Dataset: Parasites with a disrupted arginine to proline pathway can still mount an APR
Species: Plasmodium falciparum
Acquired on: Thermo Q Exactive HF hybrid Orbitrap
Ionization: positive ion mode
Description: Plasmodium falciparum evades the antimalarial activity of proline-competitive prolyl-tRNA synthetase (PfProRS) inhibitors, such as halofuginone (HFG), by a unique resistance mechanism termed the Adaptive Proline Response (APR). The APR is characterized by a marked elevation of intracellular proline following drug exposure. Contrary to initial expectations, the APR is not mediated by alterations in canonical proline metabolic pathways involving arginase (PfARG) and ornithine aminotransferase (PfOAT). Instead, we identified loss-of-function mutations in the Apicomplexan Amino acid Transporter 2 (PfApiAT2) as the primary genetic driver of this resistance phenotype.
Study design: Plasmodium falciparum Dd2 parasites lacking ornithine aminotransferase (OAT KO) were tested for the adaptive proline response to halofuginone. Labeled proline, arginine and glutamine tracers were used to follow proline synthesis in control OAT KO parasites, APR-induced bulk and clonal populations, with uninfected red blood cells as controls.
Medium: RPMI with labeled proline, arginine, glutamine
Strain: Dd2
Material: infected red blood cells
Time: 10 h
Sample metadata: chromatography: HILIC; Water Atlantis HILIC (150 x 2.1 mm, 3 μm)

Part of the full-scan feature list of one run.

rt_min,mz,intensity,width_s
2.12,256.096,1.7e6,2
2.12,333.144,1.5e6,2
2.12,212.092,1.1e6,2
2.12,212.164,8.6e5,2
2.12,107.070,7.3e5,2
2.12,200.164,7.2e5,2
2.12,217.107,6.4e5,3
2.12,242.211,5.4e5,2
2.12,230.175,5.1e5,2
2.12,316.284,4.5e5,2
2.12,343.187,4.3e5,2
2.12,227.127,4.0e5,6
2.12,151.075,3.9e5,2
2.12,147.931,1.7e6,2
2.12,149.931,1.6e6,1
2.12,188.958,1.6e6,2
2.12,338.049,1.5e6,11
2.12,190.957,1.4e6,2
2.12,172.133,1.0e6,3
2.12,207.159,1.0e6,9
2.12,397.382,8.8e5,2
2.12,385.346,8.2e5,3
2.12,444.056,7.7e5,11
2.12,401.340,5.8e5,3
2.12,370.354,5.5e5,4
2.12,319.128,5.0e5,2
2.12,499.056,5.0e5,2
2.12,342.043,4.4e5,11
2.12,89.060,4.2e5,3
2.12,170.117,4.2e5,4
2.12,251.164,4.0e5,4
2.12,446.053,8.8e5,11
2.12,713.065,8.6e5,11
2.12,711.068,8.2e5,3
2.12,715.062,8.2e5,3
2.12,285.046,5.3e5,3
2.12,179.040,5.2e5,11
2.12,391.053,4.6e5,2
2.12,497.059,4.1e5,11
2.12,717.059,3.8e5,12
2.13,171.149,9.1e5,14
2.13,462.349,6.9e5,3
2.14,84.081,2.9e6,4
2.14,118.065,9.7e5,24
2.15,100.075,2.9e6,2
2.16,158.027,2.2e6,3
2.16,216.085,1.2e6,8
2.16,141.000,7.6e5,10
2.20,340.046,1.1e6,11
2.21,177.043,4.8e5,10
2.21,336.052,6.8e5,11
2.22,100.076,3.3e6,3
2.23,158.027,1.3e6,6
2.25,265.003,1.7e6,2
2.26,119.086,4.1e5,1
2.28,100.075,3.7e6,4
2.28,265.003,1.6e6,5
2.29,119.086,4.2e5,2
2.31,125.090,1.4e6,2
2.33,102.128,7.5e5,8
2.36,158.027,1.1e6,4
2.37,701.617,4.5e5,6
2.38,196.169,3.6e6,10
2.38,119.086,6.1e5,9
2.38,100.075,3.6e6,6
2.38,265.003,1.8e6,4
2.38,460.269,5.3e5,8
2.39,100.076,3.5e6,1
2.39,125.090,1.7e6,1
2.42,158.027,9.8e5,4
2.43,265.003,1.6e6,4
2.43,102.128,9.8e5,5
2.45,195.088,1.1e6,3
2.46,74.096,5.1e5,3
2.46,194.154,4.6e5,59
2.48,195.088,1.6e6,2
2.49,250.987,3.6e6,37
2.50,195.088,1.9e6,2
2.52,448.232,5.9e5,3
2.52,153.077,5.9e5,25
2.52,100.076,3.8e6,3
2.52,214.180,1.2e6,1
2.52,74.096,6.4e5,13
2.52,183.078,4.5e5,3
2.52,102.128,1.6e6,9
2.52,199.180,7.1e5,2
2.52,217.107,4.8e5,3
2.53,328.320,2.9e6,2
2.53,301.118,1.5e6,9
2.53,681.648,1.3e6,2
2.53,212.092,1.2e6,3
2.53,255.112,1.1e6,2
2.53,172.169,9.0e5,2
2.53,326.305,8.8e5,2
2.53,333.144,8.6e5,7
2.53,256.096,5.9e5,2
2.53,429.190,5.9e5,2
2.53,211.169,5.8e5,2
2.53,193.159,5.7e5,2
2.53,240.123,3.8e5,3
2.53,214.180,2.8e6,2
2.53,300.289,2.6e6,2
2.54,244.190,3.7e6,2
2.54,207.159,2.4e6,3
2.54,199.188,1.1e6,9
2.55,200.164,8.2e5,3
2.56,279.093,1.3e6,3
2.56,424.362,3.9e5,5
2.56,212.164,7.5e5,3
2.56,230.175,4.5e5,3
2.57,100.076,3.7e6,1
2.58,158.027,1.1e6,5
2.58,118.065,5.4e5,5
2.59,102.128,1.3e6,4
2.60,198.149,4.8e5,5
2.60,171.149,7.6e5,9
2.63,158.027,1.1e6,2
2.63,195.088,1.2e6,2
2.63,102.091,6.9e5,6
2.65,172.133,1.8e6,9
2.65,195.088,1.2e6,2
2.65,102.128,1.2e6,7
2.65,155.106,4.9e5,10
2.66,118.065,5.1e5,4
2.66,196.169,3.8e6,13
2.66,171.149,2.9e6,6
2.69,74.096,5.9e5,1
2.69,397.382,4.4e5,8
2.71,74.096,6.3e5,11
2.72,216.085,7.1e5,12
2.72,369.351,4.9e5,9
2.73,118.065,5.2e5,3
2.75,195.088,1.3e6,6
2.75,216.195,4.3e5,8
2.75,170.117,9.9e5,4
2.77,125.091,1.4e6,1
2.78,216.085,6.8e5,4
2.78,141.000,4.4e5,5
2.79,179.128,4.5e5,4
2.79,135.080,4.0e5,6
2.80,125.090,1.6e6,2
2.80,195.088,1.2e6,3
2.81,251.185,8.2e5,13
2.81,171.149,5.7e5,22
2.82,170.117,1.2e6,4
2.82,179.128,5.6e5,2
2.82,670.182,7.5e5,14
2.82,135.080,4.8e5,2
2.83,118.065,5.4e5,6
2.83,158.027,1.2e6,10
2.84,652.152,4.5e5,12
2.84,616.175,3.5e6,12
2.84,669.179,2.0e6,11
2.84,199.060,6.5e5,14
2.84,671.175,6.0e5,12
2.85,135.080,5.7e5,6
2.86,179.128,6.1e5,5
2.87,158.027,1.1e6,2
2.87,170.117,7.9e5,1
2.87,170.117,6.8e5,3
2.89,199.189,6.4e5,1
2.90,216.085,6.8e5,9
2.90,118.065,5.1e5,2
2.90,165.076,4.9e5,5
2.90,141.000,4.2e5,4
2.90,377.045,3.9e5,24
2.90,158.027,1.1e6,2
2.91,158.027,8.5e5,2
2.91,193.143,5.8e5,14
2.92,299.148,6.5e5,26
2.92,74.096,5.2e5,3
2.94,158.027,1.1e6,2
2.95,118.065,5.2e5,6
2.95,195.088,1.1e6,4
2.95,187.225,5.7e5,27
2.96,265.003,1.4e6,17
2.96,319.128,5.5e5,17
2.96,309.226,5.1e5,15
2.96,74.096,5.1e5,1
2.96,165.076,4.6e5,15
2.98,158.027,1.1e6,2
2.98,74.060,4.2e5,2
2.99,74.060,6.2e5,1
2.99,197.173,4.5e5,2
3.00,158.027,1.1e6,1
3.00,141.000,4.5e5,10
3.01,163.133,4.2e5,8
3.01,100.076,3.7e6,3
3.01,195.088,1.1e6,2
3.02,265.003,1.4e6,4
3.02,250.987,3.7e6,24
3.02,102.128,7.8e5,9
3.02,74.096,4.6e5,9
3.04,195.088,1.3e6,6
3.04,118.065,5.7e5,2
3.05,197.173,4.8e5,6
3.06,74.060,8.4e5,7
3.06,338.049,7.1e5,41
3.07,265.003,1.3e6,9
3.07,315.143,5.7e5,16
3.08,100.076,3.6e6,4
3.08,125.090,1.8e6,2
3.09,196.170,3.6e6,18
3.09,118.065,5.4e5,1
3.09,100.076,3.8e6,1
3.09,165.112,6.4e5,15
3.09,194.154,4.2e5,6
3.10,163.133,4.4e5,1
3.10,216.085,7.6e5,16
3.10,141.000,4.6e5,11
3.11,135.080,3.9e5,6
3.12,125.090,1.7e6,3
3.12,221.121,4.6e5,10
3.12,340.046,4.9e5,33
3.13,194.154,3.9e5,65
3.14,158.027,1.2e6,4
3.14,74.096,4.1e5,5
3.15,118.065,5.6e5,7
3.16,347.123,5.3e5,8
3.20,197.173,4.0e5,1
3.21,196.169,3.5e6,5
3.21,102.128,6.5e5,5
3.21,163.133,4.1e5,31
3.22,674.133,5.9e5,6
3.24,100.075,3.5e6,4
3.24,697.210,6.5e5,23
3.25,195.088,8.9e5,3
3.25,74.352,9.5e5,1
3.26,158.027,1.0e6,2
3.26,97.039,7.4e5,2
3.27,216.085,7.5e5,5
3.27,186.222,3.4e6,3
3.27,196.170,3.2e6,3
3.28,100.076,3.4e6,1
3.28,97.040,8.0e5,5
3.28,158.027,1.2e6,2
3.29,100.076,3.2e6,2
3.30,220.118,1.1e6,2
3.30,614.180,3.3e6,22
3.31,118.065,5.2e5,7
3.31,199.189,4.1e5,2
3.32,74.352,1.2e6,6
3.32,650.157,5.4e5,20
3.32,653.142,8.7e5,15
3.32,154.042,4.3e5,19
3.32,100.076,3.2e6,3
3.34,615.183,1.3e6,19
3.34,220.118,1.0e6,6
3.34,74.352,1.1e6,1
3.35,195.088,7.3e5,2
3.37,651.145,3.8e6,16
3.37,666.132,5.2e5,18
3.37,74.352,1.1e6,1
3.37,97.039,6.3e5,4
3.38,619.185,5.8e5,20
3.39,158.027,1.3e6,5
3.39,216.085,7.8e5,8
3.39,141.000,4.4e5,8
3.40,74.352,1.2e6,9
3.40,118.065,6.2e5,9
3.40,97.040,6.2e5,2
3.40,685.173,4.2e5,23
3.40,667.184,2.6e6,20
3.40,667.140,6.8e5,21
3.40,632.170,6.3e5,23
3.40,668.146,5.6e5,20
3.40,657.202,4.5e5,15
3.40,74.463,4.4e5,3
3.43,158.027,9.7e5,1
3.44,196.170,3.3e6,5
3.44,97.039,5.2e5,3
3.46,195.088,8.3e5,1
3.47,216.085,6.4e5,1
3.49,118.065,5.1e5,2
3.50,100.075,3.5e6,4
3.51,102.128,4.8e5,10
3.51,158.027,1.1e6,6
3.51,74.352,7.7e5,1
3.52,114.091,9.5e5,1
3.52,74.352,9.0e5,8
3.52,100.076,3.3e6,1
3.53,195.088,9.6e5,1
3.54,196.170,3.3e6,2
3.54,74.352,5.7e5,7
3.54,114.091,2.5e6,1
3.54,199.189,6.0e5,1
3.54,118.065,5.0e5,2
3.56,158.027,1.1e6,3
3.56,216.085,6.8e5,5
3.56,118.065,5.4e5,1
3.58,125.090,6.8e5,2
3.59,100.075,3.6e6,4
3.60,196.170,3.4e6,3
3.60,195.088,1.0e6,4
3.61,100.076,3.5e6,2
3.62,158.027,1.1e6,3
3.62,102.128,4.9e5,2
3.63,250.987,1.2e6,6
3.63,102.128,5.3e5,7
3.64,144.982,8.6e5,1
3.64,146.980,3.9e5,1
3.65,118.065,5.2e5,1
3.66,158.027,1.2e6,2
3.66,141.000,4.2e5,9
3.67,195.088,9.9e5,4
3.68,196.170,3.2e6,4
3.68,100.076,3.5e6,2
3.70,195.088,9.2e5,2
3.70,187.225,8.4e5,2
3.73,118.065,6.0e5,4
3.74,100.076,3.6e6,2
3.74,195.088,1.0e6,2
3.75,196.170,3.4e6,4
3.75,163.133,3.9e5,2
3.76,100.076,3.4e6,2
3.76,211.071,7.3e5,7
3.77,195.088,9.3e5,1
3.77,187.225,1.1e6,2
3.77,141.000,4.5e5,8
3.78,158.027,1.2e6,11
3.78,211.071,7.7e5,2
3.78,118.065,5.4e5,6
3.78,195.088,8.9e5,1
3.79,196.170,3.1e6,1
3.79,102.128,4.9e5,14
3.80,187.225,1.1e6,3
3.80,125.090,1.5e6,4
3.80,115.095,6.1e5,1
3.82,115.095,5.1e5,3
3.84,195.088,9.7e5,3
3.84,100.076,3.3e6,2
3.85,211.071,1.1e6,6
3.86,100.076,3.6e6,3
3.86,187.225,1.2e6,3
3.86,158.027,9.7e5,1
3.86,195.088,8.9e5,1
3.88,196.170,3.2e6,1
3.88,170.081,5.4e5,2
3.89,141.000,4.3e5,8
3.89,158.027,1.3e6,5
3.89,216.085,8.1e5,29
3.89,118.065,5.6e5,3
3.91,100.076,3.8e6,1
3.91,196.170,3.5e6,2
3.91,195.088,9.6e5,3
3.91,163.133,4.1e5,7
3.93,118.065,5.2e5,2
3.94,196.169,3.2e6,6
3.95,151.096,6.3e5,2
3.95,632.170,5.6e5,7
3.95,314.087,4.9e5,9
3.95,177.043,3.8e5,20
3.95,163.133,3.8e5,2
3.95,250.987,2.0e6,18
3.95,195.088,8.3e5,1
3.96,125.090,1.5e6,2
3.96,158.027,1.0e6,4
3.97,199.189,4.9e5,1
3.98,163.133,3.9e5,2
3.98,100.075,3.4e6,2
3.98,125.090,1.5e6,8
3.99,250.987,1.8e6,2
4.00,195.088,8.6e5,4
4.00,151.096,1.4e6,3
4.01,170.081,9.6e5,10
4.01,124.059,6.5e5,2
4.01,692.227,6.2e5,4
4.01,745.231,4.0e5,5
4.03,187.225,1.4e6,2
4.03,125.091,1.3e6,1
4.04,195.088,7.8e5,2
4.05,100.075,3.4e6,6
4.05,196.170,3.3e6,7
4.05,151.096,1.8e6,8
4.05,265.003,7.9e5,28
4.05,114.091,7.8e5,1
4.07,141.000,4.5e5,4
4.07,195.088,7.8e5,3
4.08,163.133,3.8e5,6
4.08,177.043,4.0e5,3
4.10,347.123,1.1e6,17
4.11,123.055,1.3e6,3
4.11,118.065,5.5e5,14
4.11,199.189,5.2e5,1
4.12,195.088,6.8e5,3
4.13,158.027,1.3e6,8
4.14,187.225,1.7e6,1
4.15,158.027,1.0e6,2
4.15,139.050,1.0e6,2
4.16,100.075,3.1e6,3
4.16,187.225,1.8e6,1
4.17,279.093,1.2e6,36
4.17,195.088,7.1e5,3
4.17,114.091,4.6e5,6
4.18,265.003,8.3e5,32
4.18,123.055,6.6e5,1
4.19,177.043,5.5e5,3
4.20,196.170,3.0e6,3
4.20,139.050,3.0e6,3
4.20,187.225,2.0e6,2
